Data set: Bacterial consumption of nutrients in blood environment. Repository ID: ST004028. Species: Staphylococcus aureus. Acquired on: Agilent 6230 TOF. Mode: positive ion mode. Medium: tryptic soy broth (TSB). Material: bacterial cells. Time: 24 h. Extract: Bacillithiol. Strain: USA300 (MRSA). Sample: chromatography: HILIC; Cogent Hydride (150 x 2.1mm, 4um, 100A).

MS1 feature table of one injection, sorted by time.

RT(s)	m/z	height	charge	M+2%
58	653.444	2.0e4	-	-
58	700.319	2.0e4	-	-
58	756.405	1.1e4	-	-
59	371.109	4.8e4	-	-
59	1028.628	3.9e4	-	-
59	590.436	3.8e4	-	-
59	593.407	3.7e4	-	-
59	671.387	2.7e4	1	-
59	796.533	2.6e4	-	-
59	701.441	2.5e4	1	-
59	675.427	2.3e4	-	-
59	850.251	1.9e4	1	68
59	593.163	1.8e4	-	-
59	435.257	1.7e4	-	-
60	506.347	4.5e4	1	-
60	519.145	4.0e4	-	-
60	1098.697	3.2e4	-	-
60	463.137	2.9e4	-	-
60	445.127	2.7e4	-	-
60	690.326	2.6e4	-	-
60	518.373	2.6e4	-	-
60	569.339	2.4e4	-	-
60	552.330	2.3e4	-	-
60	863.445	2.0e4	-	-
60	858.487	1.8e4	-	-
61	279.309	4.7e4	-	-
61	433.314	4.2e4	-	-
61	473.331	3.4e4	-	-
61	698.501	3.4e4	-	-
61	441.329	2.5e4	-	-
61	557.300	2.0e4	-	-
61	344.300	2.0e4	-	-
61	329.306	2.0e4	-	-
62	363.219	4.7e4	-	-
62	781.510	3.3e4	-	-
62	708.511	3.0e4	-	-
62	259.201	2.8e4	-	-
62	253.291	2.8e4	-	-
62	586.443	2.4e4	-	-
62	694.495	2.2e4	-	-
62	368.395	2.0e4	-	-
62	435.335	1.8e4	-	-
62	1011.585	1.7e4	-	-
62	695.491	1.6e4	-	-
62	820.461	1.6e4	-	-
62	746.506	1.5e4	-	-
63	820.598	3.6e4	1	-
63	856.567	2.8e4	1	-
63	787.538	2.5e4	-	-
63	149.025	2.0e4	-	-
63	735.510	1.5e4	-	-
63	677.443	1.3e4	-	-
63	940.657	1.0e4	-	-
64	773.499	4.8e4	-	-
64	249.192	3.2e4	-	-
64	972.752	3.1e4	-	-
64	679.437	2.5e4	-	-
64	277.193	2.2e4	-	-
64	751.519	2.2e4	1	-
64	974.756	1.7e4	-	-
64	848.658	1.6e4	-	-
65	227.205	5.2e4	-	-
65	211.206	4.2e4	-	-
65	520.417	4.1e4	-	-
65	253.183	3.9e4	-	-
65	333.306	3.9e4	-	-
65	264.099	3.7e4	-	-
65	354.344	3.3e4	-	-
65	280.269	3.0e4	-	-
65	239.166	3.0e4	-	-
65	918.707	2.8e4	-	-
65	391.343	2.1e4	-	-
65	285.246	2.1e4	-	-
65	1017.732	1.9e4	-	-
65	243.233	1.8e4	-	-
65	325.326	1.6e4	-	-
66	458.262	5.0e4	-	-
66	495.242	4.9e4	1	-
66	197.192	4.2e4	-	-
66	786.535	4.0e4	-	-
66	474.272	3.7e4	-	-
66	413.329	3.7e4	-	-
66	478.228	2.6e4	-	-
66	341.355	2.5e4	-	-
66	312.331	2.2e4	-	-
66	497.258	1.9e4	-	-
66	689.512	1.8e4	-	-
66	509.352	1.6e4	-	-
67	989.695	5.2e4	-	-
67	213.153	4.5e4	-	-
67	322.301	3.7e4	-	-
67	225.151	3.2e4	-	-
67	446.264	3.0e4	-	-
67	123.116	2.6e4	-	-
67	731.495	1.9e4	-	-
67	515.287	1.6e4	-	-
67	747.549	1.5e4	-	-
67	475.287	1.5e4	-	-
67	1015.672	1.3e4	-	-
67	806.593	1.1e4	-	-
